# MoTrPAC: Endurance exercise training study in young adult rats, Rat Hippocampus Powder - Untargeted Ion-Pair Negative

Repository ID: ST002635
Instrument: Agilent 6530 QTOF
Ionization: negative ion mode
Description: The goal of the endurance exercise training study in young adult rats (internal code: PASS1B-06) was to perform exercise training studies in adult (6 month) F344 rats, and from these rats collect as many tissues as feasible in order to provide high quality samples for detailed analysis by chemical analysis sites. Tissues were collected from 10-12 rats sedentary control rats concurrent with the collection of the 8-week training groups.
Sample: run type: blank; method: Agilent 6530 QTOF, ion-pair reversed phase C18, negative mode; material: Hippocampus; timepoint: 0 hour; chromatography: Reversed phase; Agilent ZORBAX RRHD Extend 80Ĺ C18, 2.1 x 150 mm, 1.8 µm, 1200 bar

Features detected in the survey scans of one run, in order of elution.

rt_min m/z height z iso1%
13.83 935.067 1.1e3 - -
13.83 1163.042 1.1e3 - -
13.83 965.050 1.0e3 - -
13.83 989.056 9.2e2 - -
13.83 971.057 8.9e2 - -
13.84 667.016 1.8e3 - -
13.84 681.016 1.7e3 - -
13.84 874.067 1.5e3 - -
13.84 870.057 1.5e3 - -
13.84 287.122 1.5e3 - -
13.84 663.020 1.4e3 - -
13.84 511.011 1.4e3 - -
13.84 890.071 1.1e3 - -
13.84 984.076 1.1e3 - -
13.84 942.059 9.6e2 - -
13.86 729.027 1.9e3 - -
13.86 838.067 1.7e3 - -
13.86 861.064 1.5e3 - -
13.86 851.053 1.2e3 - -
13.86 950.079 1.1e3 - -
13.86 896.064 1.1e3 - -
13.86 982.015 1.0e3 - -
13.86 944.076 9.2e2 - -
13.86 943.074 8.9e2 - -
13.86 970.072 7.3e2 - -
13.86 963.051 6.8e2 - -
13.88 647.020 2.0e3 - -
13.88 713.023 1.7e3 - -
13.88 783.090 1.6e3 - -
13.88 593.019 1.4e3 - -
13.88 916.069 1.3e3 - -
13.88 636.014 1.2e3 - -
13.88 908.064 1.1e3 - -
13.88 1066.953 1.0e3 - -
13.88 883.038 1.0e3 - -
13.88 597.021 8.5e2 - -
13.88 486.258 7.2e2 - -
13.89 792.051 1.8e3 - -
13.89 754.065 1.4e3 - -
13.89 758.038 1.4e3 - -
13.89 774.047 1.4e3 - -
13.89 945.067 1.3e3 1 68
13.89 830.065 1.3e3 - -
13.89 918.065 1.1e3 - -
13.89 904.074 1.1e3 - -
13.89 939.050 1.1e3 - -
13.89 892.073 1.1e3 - -
13.89 656.050 1.1e3 - -
13.89 906.062 1.1e3 - -
13.89 1183.051 1.1e3 - -
13.89 474.982 9.6e2 - -
13.89 941.046 9.3e2 - -
13.89 623.010 8.5e2 - -
13.91 687.017 1.9e3 - -
13.91 864.077 1.6e3 - -
13.91 842.058 1.5e3 - -
13.91 794.042 1.5e3 - -
13.91 874.058 1.3e3 - -
13.91 651.029 1.3e3 - -
13.91 889.038 1.2e3 - -
13.91 935.047 1.0e3 - -
13.91 1081.055 1.0e3 - -
13.91 702.025 1.0e3 - -
13.91 672.024 9.0e2 - -
13.93 866.062 1.6e3 - -
13.93 780.043 1.4e3 - -
13.93 678.009 1.2e3 - -
13.93 891.046 1.2e3 - -
13.93 1141.068 1.1e3 - -
13.93 426.261 1.1e3 - -
13.93 877.047 1.1e3 - -
13.94 761.047 1.5e3 - -
13.94 810.056 1.4e3 - -
13.94 841.035 1.3e3 - -
13.94 932.074 1.0e3 - -
13.96 817.047 1.4e3 - -
13.96 846.070 1.3e3 - -
13.96 894.064 1.2e3 - -
13.96 795.023 1.1e3 - -
13.96 684.044 1.1e3 - -
13.96 708.037 1.1e3 - -
13.96 930.068 1.0e3 - -
13.96 1182.071 9.0e2 - -
13.96 928.084 8.5e2 - -
13.96 1069.054 8.5e2 - -
13.98 802.046 1.5e3 - -
13.98 805.042 1.5e3 - -
13.98 838.045 1.3e3 - -
13.98 822.062 1.3e3 - -
13.98 862.068 1.3e3 - -
13.98 934.058 1.2e3 - -
13.98 900.075 1.2e3 - -
13.98 852.049 1.2e3 - -
13.98 1011.044 1.2e3 - -
13.98 1021.033 9.9e2 - -
13.99 880.060 1.2e3 - -
13.99 955.046 1.1e3 - -
13.99 970.064 9.7e2 - -
13.99 1012.063 8.1e2 - -
13.99 1018.058 7.8e2 - -
